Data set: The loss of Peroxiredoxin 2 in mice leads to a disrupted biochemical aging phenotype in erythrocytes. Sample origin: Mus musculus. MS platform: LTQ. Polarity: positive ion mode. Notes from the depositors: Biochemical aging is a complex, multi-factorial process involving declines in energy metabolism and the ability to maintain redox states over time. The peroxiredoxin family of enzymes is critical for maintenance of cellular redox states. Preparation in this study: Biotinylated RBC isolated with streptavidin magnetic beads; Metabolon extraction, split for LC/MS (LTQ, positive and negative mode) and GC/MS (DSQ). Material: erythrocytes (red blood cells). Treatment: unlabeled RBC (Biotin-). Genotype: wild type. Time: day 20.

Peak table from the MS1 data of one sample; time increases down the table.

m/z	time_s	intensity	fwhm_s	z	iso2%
337.2	343	4.2e4	4	-	-
512.2	343	4.1e4	2	-	-
862.5	343	3.1e4	10	-	-
493.4	343	2.7e4	5	-	-
845.8	343	2.6e4	7	-	-
491.4	343	2.1e4	5	-	-
647.9	343	1.9e4	3	-	-
891.4	343	1.9e4	4	1	-
536.2	343	1.8e4	2	-	-
674.4	343	1.8e4	5	-	-
486.6	343	1.5e4	4	-	-
237.2	343	1.1e4	3	-	-
770.6	343	6.7e4	7	-	-
384.3	343	5.0e4	13	-	-
751.5	343	4.6e4	5	-	-
773.4	343	4.0e4	5	1	-
787.5	343	3.9e4	6	1	-
351.3	343	3.0e4	4	-	-
345.3	343	2.8e4	5	-	-
902.3	343	2.4e4	4	-	-
416.2	343	2.3e4	4	-	-
705.7	343	1.9e4	3	-	-
603.7	343	1.5e4	2	-	-
645.9	343	1.4e4	5	-	-
834.5	344	8.1e4	7	-	-
786.6	344	4.4e4	10	-	-
850.6	344	4.0e4	5	-	-
767.3	344	3.8e4	5	-	-
310.4	344	3.1e4	2	-	-
379.3	344	3.1e4	9	-	-
778.4	344	3.1e4	2	-	-
799.7	344	2.9e4	7	-	-
671.6	344	2.9e4	5	-	-
633.4	344	2.7e4	2	-	-
460.3	344	2.3e4	5	-	-
592.6	344	1.7e4	2	-	-
261.2	344	1.5e4	2	-	-
386.6	344	1.2e4	3	-	-
802.4	344	8.7e4	3	-	-
809.5	344	8.3e4	5	-	-
431.4	344	7.9e4	2	-	-
425.5	344	7.4e4	4	-	-
428.1	344	7.3e4	4	-	-
841.6	344	7.2e4	4	-	-
835.3	344	7.2e4	4	-	-
433.4	344	6.9e4	6	-	-
856.6	344	6.7e4	4	-	-
801.6	344	6.4e4	5	-	-
409.2	344	5.5e4	8	-	-
447.3	344	5.4e4	2	-	-
831.6	344	5.3e4	4	-	-
851.7	344	5.2e4	3	-	-
863.6	344	4.7e4	2	-	-
729.5	344	4.4e4	4	1	-
853.0	344	4.2e4	3	-	-
844.5	344	4.1e4	6	-	-
867.9	344	3.0e4	2	-	-
449.4	344	3.0e4	2	-	-
443.2	344	2.8e4	4	-	-
881.6	344	2.7e4	4	-	-
896.6	344	2.1e4	8	-	-
701.6	344	1.8e4	4	-	-
509.4	344	1.8e4	4	-	-
605.5	344	1.8e4	6	-	-
889.4	344	1.5e4	7	-	-
794.6	344	7.0e4	5	-	-
530.9	344	3.9e4	2	-	-
589.6	344	3.3e4	2	-	-
757.6	344	3.2e4	5	-	-
462.4	344	2.5e4	5	-	-
879.8	344	2.1e4	3	-	-
901.4	344	1.8e4	6	-	-
667.3	344	1.4e4	9	-	-
642.7	344	1.4e4	4	-	-
673.7	344	1.3e4	4	-	-
552.5	344	1.3e4	3	-	-
735.9	344	1.3e4	5	-	-
551.5	344	1.1e4	2	-	-
795.7	345	7.9e4	4	-	-
399.2	345	7.3e4	2	-	-
686.6	345	3.0e4	4	-	-
707.8	345	2.6e4	3	-	-
540.3	345	1.8e4	5	-	-
861.6	345	1.6e4	4	-	-
748.7	345	1.5e4	4	-	-
646.8	345	1.1e4	4	-	-
368.2	345	5.0e4	3	-	-
501.7	345	4.9e4	5	1	-
415.4	345	3.3e4	2	-	-
421.3	345	3.0e4	9	-	-
927.8	345	2.6e4	3	-	-
901.9	345	2.2e4	3	1	-
690.5	345	2.1e4	5	-	-
716.4	345	1.8e4	5	-	-
714.1	345	1.7e4	4	-	-
826.9	346	5.2e4	3	-	-
750.6	346	2.7e4	9	-	-
913.7	346	2.5e4	3	1	-
760.6	346	2.1e4	4	-	-
718.5	346	1.9e4	6	-	-
347.3	346	1.8e4	3	-	-
341.6	346	1.7e4	2	-	-
706.7	346	1.6e4	4	-	-
249.2	346	1.4e4	4	-	-
413.3	346	8.1e4	3	-	-
822.6	346	7.8e4	6	-	-
408.3	346	6.6e4	3	-	-
848.5	346	4.1e4	8	-	-
452.4	346	3.0e4	2	-	-
358.3	346	2.0e4	5	-	-
568.7	346	1.9e4	5	-	-
381.3	346	1.9e4	4	-	-
587.6	346	1.8e4	4	-	-
894.3	346	1.7e4	3	-	-
294.1	346	1.4e4	6	-	-
695.5	346	1.3e4	2	-	-
439.4	346	5.3e4	3	-	-
345.1	346	4.3e4	2	-	-
223.1	346	3.4e4	8	-	-
349.3	346	3.4e4	3	-	-
365.4	346	2.9e4	4	-	-
858.6	346	2.9e4	8	-	-
874.6	346	2.7e4	3	-	-
160.3	346	2.2e4	5	-	-
243.2	346	2.1e4	10	-	-
265.3	346	2.0e4	6	-	-
253.3	346	1.7e4	2	-	-
682.2	346	1.6e4	3	-	-
261.2	346	1.6e4	4	-	-
505.4	346	1.5e4	10	-	-
333.3	346	1.3e4	4	-	-
564.4	346	1.1e4	3	-	-
445.4	347	8.7e4	2	1	-
859.8	347	4.1e4	2	-	-
434.3	347	4.1e4	9	-	-
478.0	347	4.0e4	4	-	-
343.2	347	3.4e4	3	-	-
320.3	347	3.0e4	3	-	-
364.2	347	2.9e4	3	-	-
423.1	347	2.9e4	5	-	-
332.1	347	2.7e4	2	-	-
857.6	347	2.7e4	5	-	-
327.5	347	2.4e4	7	-	-
438.5	347	2.4e4	2	-	-
317.3	347	2.3e4	8	-	-
481.3	347	2.2e4	5	-	-
311.3	347	2.2e4	2	-	-
314.2	347	2.1e4	4	-	-
233.2	347	2.1e4	9	-	-
650.4	347	1.8e4	7	-	-
305.3	347	1.8e4	3	-	-
910.1	347	1.7e4	3	-	-
352.4	347	1.6e4	3	-	-
289.2	347	1.3e4	3	-	-
696.4	347	1.1e4	3	-	-
482.1	347	8.2e4	2	-	-
386.2	347	3.5e4	4	-	-
678.5	347	2.9e4	2	-	-
496.3	347	2.5e4	5	-	-
845.9	347	2.1e4	3	-	-
257.2	347	2.1e4	2	-	-
336.3	347	1.9e4	5	-	-
480.2	347	1.5e4	3	-	-
219.1	347	1.4e4	15	-	-
282.2	347	1.2e4	4	-	-
275.3	347	1.1e4	9	-	-
842.0	347	7.5e4	4	1	-
468.3	347	3.3e4	4	-	-
880.6	347	2.0e4	8	-	-
221.1	347	1.8e4	8	-	-
523.5	347	1.4e4	9	-	-
825.0	348	6.2e4	5	-	-
869.2	348	5.2e4	5	-	-
835.6	348	3.2e4	4	-	-
246.1	348	3.0e4	9	-	-
878.7	348	1.8e4	2	-	-
794.2	348	1.5e4	2	-	-
416.2	348	1.5e4	3	-	-
276.2	348	1.3e4	7	-	-
118.2	348	1.2e4	2	-	-
141.2	348	1.2e4	5	-	-
898.7	348	1.1e4	2	-	-
526.0	348	8.1e4	3	1	-
467.3	348	6.5e4	3	-	-
533.4	348	2.5e4	8	-	-
890.5	348	1.5e4	7	-	-
264.2	348	1.3e4	5	-	-
348.1	348	1.3e4	7	-	-
473.6	348	1.2e4	3	-	-
753.8	348	1.1e4	4	-	-
436.6	349	1.8e4	5	-	-
954.8	349	1.7e4	3	-	-
512.3	349	1.6e4	7	-	-
309.2	349	1.5e4	6	-	-
762.5	349	6.8e4	4	1	-
428.0	349	5.0e4	6	-	-
278.4	349	4.6e4	4	-	-
829.0	349	4.3e4	2	-	-
872.1	349	4.2e4	3	-	-
383.4	349	4.0e4	11	-	-
851.0	349	3.8e4	2	-	-
103.2	349	3.5e4	11	-	-
114.2	349	2.8e4	10	-	-
532.2	349	2.6e4	3	-	-
318.4	349	2.4e4	9	-	-
679.4	349	2.4e4	7	-	-
298.3	349	2.3e4	9	-	-
443.4	349	2.2e4	1	-	-
586.8	349	2.0e4	5	-	-
881.8	349	2.0e4	7	-	-
225.2	349	1.9e4	11	-	-
322.4	349	1.9e4	16	-	-
886.4	349	1.9e4	5	-	-
637.5	349	1.7e4	6	-	-
891.9	349	1.6e4	2	-	-
122.3	349	1.6e4	4	-	-
222.2	349	1.5e4	10	-	-
266.2	349	1.2e4	4	-	-
889.6	349	1.1e4	2	-	-
464.4	349	1.1e4	2	-	-
244.2	349	2.0e4	3	-	-
231.2	349	1.9e4	11	-	-
180.2	350	5.6e4	11	-	-
453.4	350	5.6e4	6	-	-
501.3	350	3.7e4	5	-	-
336.7	350	2.7e4	8	-	-
224.1	350	2.5e4	13	-	-
528.2	350	2.4e4	8	-	-
686.4	350	2.1e4	2	-	-
292.2	350	1.7e4	4	-	-
481.7	350	1.7e4	2	-	-
247.1	350	1.6e4	6	-	-
277.2	350	1.4e4	3	-	-
664.7	350	1.3e4	4	-	-
634.7	350	1.1e4	2	-	-
205.0	350	6.6e4	10	-	-
447.3	350	4.4e4	3	-	-
853.8	350	4.2e4	4	-	-
538.0	350	3.3e4	4	-	-
280.2	350	3.0e4	12	-	-
444.7	350	2.9e4	4	-	-
479.1	350	2.6e4	6	-	-
259.2	350	2.6e4	8	-	-
539.3	350	2.0e4	4	-	-
192.1	350	2.0e4	9	-	-
134.1	350	1.7e4	8	-	-
865.6	350	1.6e4	3	-	-
616.5	350	1.4e4	3	-	-
671.4	350	1.3e4	2	-	-
592.6	350	1.3e4	6	-	-
430.2	350	1.2e4	3	-	-
600.5	350	1.2e4	2	-	-
375.4	351	8.6e4	2	-	-
369.5	351	7.1e4	2	-	-
897.7	351	4.4e4	2	-	-
234.1	351	4.0e4	9	-	-
672.2	351	2.6e4	4	-	-
216.2	351	2.2e4	10	-	-
344.2	351	2.2e4	8	-	-
190.2	351	2.1e4	7	-	-
852.8	351	2.1e4	2	-	-
667.3	351	2.0e4	2	-	-
155.1	351	1.9e4	12	-	-
537.6	351	1.9e4	7	-	-
690.5	351	1.7e4	2	-	-
214.2	351	1.7e4	4	-	-
548.4	351	1.5e4	2	-	-
733.5	351	4.8e4	4	-	-
160.3	351	3.1e4	3	-	-
598.5	351	2.9e4	2	-	-
405.4	351	2.5e4	3	-	-
673.2	351	2.5e4	4	1	-
331.2	351	2.4e4	5	-	-
159.2	351	2.2e4	8	-	-
176.1	351	2.1e4	8	-	-
861.8	351	2.1e4	4	-	-
191.1	351	2.0e4	8	-	-
226.2	351	1.9e4	4	-	-
642.7	351	1.9e4	3	-	-
153.2	351	1.8e4	8	-	-
290.2	351	1.8e4	7	-	-
340.4	351	1.6e4	9	-	-
248.2	351	1.3e4	5	-	-
737.4	351	1.1e4	5	-	-
477.9	351	6.2e4	4	-	-
149.0	351	5.8e4	11	-	-
197.1	351	5.8e4	6	-	-
374.0	351	5.6e4	2	-	-
604.5	351	4.9e4	3	-	-
900.4	351	4.3e4	4	-	-
376.4	351	3.9e4	4	-	-
168.1	351	3.6e4	11	-	-
245.1	351	3.6e4	3	-	-
554.4	351	3.3e4	2	1	-
903.9	351	3.3e4	4	1	-
873.5	351	3.1e4	6	-	-
365.4	351	3.0e4	4	-	-
357.3	351	2.7e4	4	-	-
400.2	351	2.5e4	4	-	-
648.6	351	2.5e4	2	-	-
884.2	351	2.4e4	5	-	-
606.4	351	2.3e4	4	-	-
424.1	351	2.3e4	12	-	-
358.2	351	2.3e4	3	-	-
272.2	351	2.2e4	7	-	-
220.1	351	2.0e4	5	-	-
346.2	351	1.8e4	8	-	-
262.2	351	1.8e4	7	-	-
163.1	351	1.8e4	12	-	-
860.3	351	1.7e4	3	-	-
249.2	351	1.6e4	7	-	-
721.4	351	1.6e4	3	-	-
778.0	351	1.5e4	7	-	-
296.2	351	1.4e4	9	-	-
613.1	351	1.2e4	3	-	-
906.6	351	1.2e4	5	-	-
284.4	352	8.6e4	2	-	-
754.5	352	5.8e4	2	-	-
829.6	352	5.2e4	4	-	-
818.5	352	5.1e4	4	-	-
623.7	352	4.7e4	4	1	-
206.2	352	4.6e4	10	-	-
646.0	352	4.1e4	3	-	-
897.2	352	3.6e4	5	-	-
194.4	352	3.3e4	2	-	-
437.1	352	2.7e4	4	-	-
227.2	352	2.5e4	6	-	-
211.1	352	2.5e4	5	-	-
251.2	352	2.5e4	10	-	-
876.8	352	2.4e4	7	1	-
230.2	352	2.4e4	6	-	-
342.7	352	2.3e4	2	-	-
218.2	352	2.3e4	10	-	-
638.0	352	2.2e4	2	-	-
158.2	352	2.0e4	5	-	-
232.1	352	2.0e4	20	-	-
366.3	352	2.0e4	7	-	-
261.3	352	1.8e4	3	-	-
723.2	352	1.8e4	7	-	-
228.1	352	1.7e4	5	-	-
894.6	352	1.6e4	2	-	-
309.1	352	1.5e4	2	-	-
480.1	352	1.5e4	4	-	-
333.2	352	1.3e4	6	-	-
352.4	352	1.3e4	3	-	-
676.7	352	1.2e4	6	-	-
137.1	352	1.1e4	12	-	-
260.2	352	1.1e4	3	-	-
898.1	352	5.9e4	4	-	-
601.4	352	5.3e4	2	-	-
867.6	352	4.6e4	6	-	-
325.4	352	4.6e4	14	-	-
171.2	352	4.5e4	9	-	-
870.0	352	4.5e4	4	-	-
882.6	352	4.3e4	4	-	-
814.5	352	4.2e4	5	-	-
436.2	352	4.1e4	4	-	-
202.1	352	3.9e4	16	-	-
685.6	352	3.6e4	2	1	-
207.1	352	3.5e4	12	-	-
285.3	352	3.2e4	3	-	-
373.2	352	3.2e4	5	-	-
372.3	352	3.2e4	5	-	-
664.3	352	3.0e4	5	-	-
679.8	352	3.0e4	2	-	-
515.6	352	2.9e4	4	1	-
239.2	352	2.9e4	6	-	-
189.2	352	2.7e4	11	-	-
849.5	352	2.5e4	4	-	-
178.2	352	2.4e4	4	-	-
853.4	352	2.4e4	2	-	-
157.2	352	2.3e4	13	-	-
546.7	352	2.3e4	4	-	-
876.4	352	2.3e4	4	-	-
580.4	352	2.2e4	2	-	-
666.2	352	2.2e4	5	-	-
625.3	352	2.1e4	5	-	-
926.1	352	2.1e4	6	-	-
293.2	352	2.1e4	8	-	-
856.6	352	2.1e4	3	-	-
257.2	352	2.1e4	7	-	-
647.5	352	2.0e4	5	-	-
236.2	352	2.0e4	8	-	-
875.4	352	1.9e4	3	-	-
291.3	352	1.9e4	7	-	-
864.6	352	1.8e4	4	-	-
193.1	352	1.8e4	7	-	-
237.2	352	1.6e4	10	-	-
288.2	352	1.6e4	9	-	-
488.2	352	1.4e4	4	-	-
561.5	352	1.3e4	5	-	-
494.4	352	1.1e4	5	-	-
827.3	353	5.3e4	3	-	-
409.4	353	5.2e4	4	-	-
204.2	353	5.2e4	7	-	-
828.4	353	5.2e4	2	-	-
166.1	353	4.9e4	14	-	-
868.3	353	4.8e4	3	-	-
129.1	353	4.3e4	14	-	-
432.4	353	4.1e4	2	-	-
